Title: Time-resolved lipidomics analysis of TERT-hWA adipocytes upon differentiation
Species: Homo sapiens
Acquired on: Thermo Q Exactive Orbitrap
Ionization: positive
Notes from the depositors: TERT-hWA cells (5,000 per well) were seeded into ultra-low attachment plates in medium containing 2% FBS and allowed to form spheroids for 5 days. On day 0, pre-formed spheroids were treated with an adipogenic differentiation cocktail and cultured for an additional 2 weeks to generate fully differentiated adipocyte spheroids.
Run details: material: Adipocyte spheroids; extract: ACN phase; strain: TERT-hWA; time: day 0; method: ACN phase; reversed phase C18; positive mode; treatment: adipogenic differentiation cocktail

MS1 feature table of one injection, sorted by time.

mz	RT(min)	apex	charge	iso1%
349.237	32.25	6.1e4	-	-
548.829	32.29	1.2e5	-	-
308.941	32.29	1.2e5	-	-
309.131	32.29	1.1e5	-	-
626.213	32.29	6.7e4	-	-
336.238	32.29	6.0e4	-	-
357.204	32.29	6.0e4	-	-
407.280	32.29	5.9e4	-	-
291.157	32.29	5.9e4	-	-
585.477	32.29	5.7e4	-	-
613.184	32.29	5.1e4	-	-
614.820	32.34	1.5e5	-	-
385.184	32.34	1.3e5	-	-
385.235	32.34	1.1e5	-	-
385.154	32.34	9.2e4	-	-
538.146	32.34	5.9e4	-	-
439.873	32.34	5.7e4	-	-
601.472	32.34	5.0e4	-	-
412.854	32.38	1.6e5	-	-
369.888	32.38	1.6e5	-	-
283.152	32.38	1.4e5	-	-
317.136	32.38	8.7e4	-	-
335.175	32.38	8.3e4	-	-
305.172	32.38	6.8e4	-	-
555.467	32.38	6.6e4	-	-
285.243	32.38	6.0e4	-	-
276.145	32.38	5.6e4	-	-
513.420	32.42	1.0e5	-	-
316.212	32.42	6.5e4	-	-
416.374	32.42	6.2e4	-	-
560.522	32.42	6.0e4	-	-
505.864	32.47	1.4e5	-	-
311.256	32.47	1.3e5	-	-
344.228	32.47	1.2e5	-	-
293.136	32.47	1.0e5	-	-
258.170	32.47	6.7e4	-	-
555.177	32.47	6.4e4	-	-
369.298	32.47	5.9e4	-	-
641.838	32.51	9.8e4	-	-
709.826	32.51	8.3e4	-	-
